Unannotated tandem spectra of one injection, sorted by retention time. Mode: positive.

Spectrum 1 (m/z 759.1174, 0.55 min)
121.064 (428) 138.090 (223) 139.101 (91) 289.943 (98) 372.100 (93) 393.971 (96) 455.972 (100) 622.027 (999) 623.037 (321) 644.026 (82)

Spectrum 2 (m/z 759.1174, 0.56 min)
121.064 (228) 138.090 (460) 139.089 (78) 247.020 (59) 406.857 (63) 426.018 (52) 540.010 (81) 558.025 (51) 622.028 (999) 623.025 (200)

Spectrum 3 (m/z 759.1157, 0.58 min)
121.063 (372) 138.089 (351) 384.888 (48) 438.942 (70) 477.993 (49) 539.998 (72) 621.974 (73) 622.028 (999) 623.033 (147) 624.027 (43)

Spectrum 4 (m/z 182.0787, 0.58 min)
91.051 (191) 97.967 (257) 119.049 (314) 123.042 (284) 136.074 (969) 141.958 (191) 147.042 (215) 159.967 (362) 165.053 (999) 182.080 (825)

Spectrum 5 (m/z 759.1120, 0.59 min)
121.063 (357) 138.090 (442) 139.098 (73) 268.202 (37) 290.927 (42) 393.970 (44) 477.953 (46) 540.005 (68) 622.027 (999) 623.030 (148)

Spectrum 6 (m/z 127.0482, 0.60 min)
84.959 (405) 86.056 (35) 86.955 (24) 102.969 (121) 109.027 (88) 110.007 (30) 120.982 (30) 127.048 (999)

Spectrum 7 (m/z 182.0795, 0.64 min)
97.968 (94) 113.964 (89) 119.048 (235) 123.043 (262) 136.074 (910) 141.959 (142) 147.041 (98) 159.969 (148) 165.052 (999) 182.080 (989)

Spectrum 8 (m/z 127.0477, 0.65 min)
82.029 (58) 84.961 (212) 102.969 (63) 109.024 (50) 109.041 (56) 110.022 (223) 112.976 (65) 127.049 (999)

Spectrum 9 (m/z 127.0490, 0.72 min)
80.994 (57) 82.062 (49) 84.958 (324) 85.950 (49) 102.967 (35) 109.032 (43) 110.021 (71) 127.050 (999)

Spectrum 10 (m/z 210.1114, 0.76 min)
119.049 (139) 121.062 (119) 123.043 (102) 145.036 (109) 147.043 (152) 152.067 (109) 165.046 (145) 189.008 (132) 191.040 (119) 210.113 (999)

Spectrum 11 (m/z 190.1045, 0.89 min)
85.068 (147) 88.936 (77) 121.963 (83) 129.049 (80) 133.958 (77) 134.015 (77) 144.099 (999) 148.097 (179) 155.972 (106) 190.105 (698)

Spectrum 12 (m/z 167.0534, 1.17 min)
84.959 (206) 93.077 (28) 103.054 (39) 110.036 (22) 120.059 (48) 120.080 (999) 121.082 (219) 125.986 (92) 144.001 (22) 148.026 (22)

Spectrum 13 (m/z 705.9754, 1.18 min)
88.071 (109) 324.158 (165) 542.004 (137) 602.014 (228) 624.581 (100) 643.902 (103) 644.007 (999) 645.002 (265) 664.737 (106) 705.981 (868)

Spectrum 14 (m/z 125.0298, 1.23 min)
78.982 (51) 84.958 (999) 102.967 (92) 112.007 (83)

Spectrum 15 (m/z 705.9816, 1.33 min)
373.420 (95) 383.908 (73) 491.978 (76) 561.938 (82) 580.488 (76) 601.957 (107) 644.013 (999) 645.014 (149) 660.741 (95) 705.985 (895)

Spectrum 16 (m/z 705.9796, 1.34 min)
327.063 (102) 459.069 (112) 582.017 (134) 602.029 (300) 622.033 (102) 643.958 (160) 644.012 (999) 645.014 (278) 671.126 (105) 705.972 (559)

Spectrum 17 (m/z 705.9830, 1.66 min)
315.945 (68) 346.016 (91) 360.985 (68) 422.175 (71) 505.691 (99) 602.024 (165) 644.009 (999) 645.035 (207) 667.088 (71) 705.979 (783)

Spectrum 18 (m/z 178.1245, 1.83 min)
91.053 (207) 116.062 (52) 117.937 (109) 119.048 (70) 128.949 (135) 139.001 (80) 149.007 (116) 152.039 (70) 178.121 (999)

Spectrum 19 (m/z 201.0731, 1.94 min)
81.033 (95) 135.944 (105) 154.087 (65) 155.076 (109) 155.971 (105) 158.959 (75) 176.973 (75) 192.104 (88) 192.923 (136) 201.071 (999)

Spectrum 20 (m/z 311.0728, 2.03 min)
115.076 (66) 137.096 (66) 150.112 (70) 160.063 (78) 197.137 (95) 201.096 (64) 242.031 (74) 292.116 (70) 309.113 (64) 311.072 (999)

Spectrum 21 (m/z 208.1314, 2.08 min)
77.057 (53) 108.080 (122) 110.061 (57) 121.058 (77) 149.010 (65) 174.049 (57) 189.105 (53) 199.096 (51) 204.132 (53) 208.132 (999)

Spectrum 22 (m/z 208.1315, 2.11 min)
85.083 (28) 106.065 (26) 108.074 (41) 140.964 (32) 144.978 (32) 147.030 (38) 166.108 (37) 173.092 (29) 185.117 (37) 208.132 (999)

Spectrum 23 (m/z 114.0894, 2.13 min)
90.947 (165) 114.089 (999)

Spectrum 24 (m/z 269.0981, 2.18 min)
87.043 (50) 111.041 (54) 113.058 (54) 130.047 (58) 136.059 (54) 206.124 (64) 217.102 (60) 251.087 (71) 251.145 (73) 269.097 (999)

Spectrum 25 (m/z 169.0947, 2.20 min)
106.048 (32) 122.060 (49) 125.061 (32) 125.088 (40) 126.971 (79) 133.086 (33) 151.070 (42) 151.099 (40) 153.082 (38) 169.096 (999)

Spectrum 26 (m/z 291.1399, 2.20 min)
111.044 (75) 127.052 (54) 165.014 (46) 167.066 (67) 201.128 (57) 272.086 (48) 273.087 (52) 273.144 (59) 289.091 (170) 291.141 (999)

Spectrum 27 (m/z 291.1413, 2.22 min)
96.087 (76) 133.033 (89) 221.140 (116) 232.052 (82) 273.091 (89) 278.147 (87) 280.070 (80) 289.089 (263) 289.178 (82) 291.143 (999)

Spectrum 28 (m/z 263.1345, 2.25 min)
261.130 (999) 263.136 (382)

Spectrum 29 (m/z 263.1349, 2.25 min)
261.129 (999) 263.135 (277)

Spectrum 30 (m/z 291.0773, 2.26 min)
86.100 (116) 114.095 (122) 163.026 (131) 174.001 (122) 203.027 (116) 219.026 (160) 221.072 (302) 231.076 (119) 289.086 (999) 291.081 (810)

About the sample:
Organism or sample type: Homo sapiens
MS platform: maXis
Study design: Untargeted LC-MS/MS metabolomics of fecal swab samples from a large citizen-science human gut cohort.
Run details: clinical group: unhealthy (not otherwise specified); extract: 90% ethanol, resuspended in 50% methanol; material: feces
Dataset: AmericanGut3K dataset
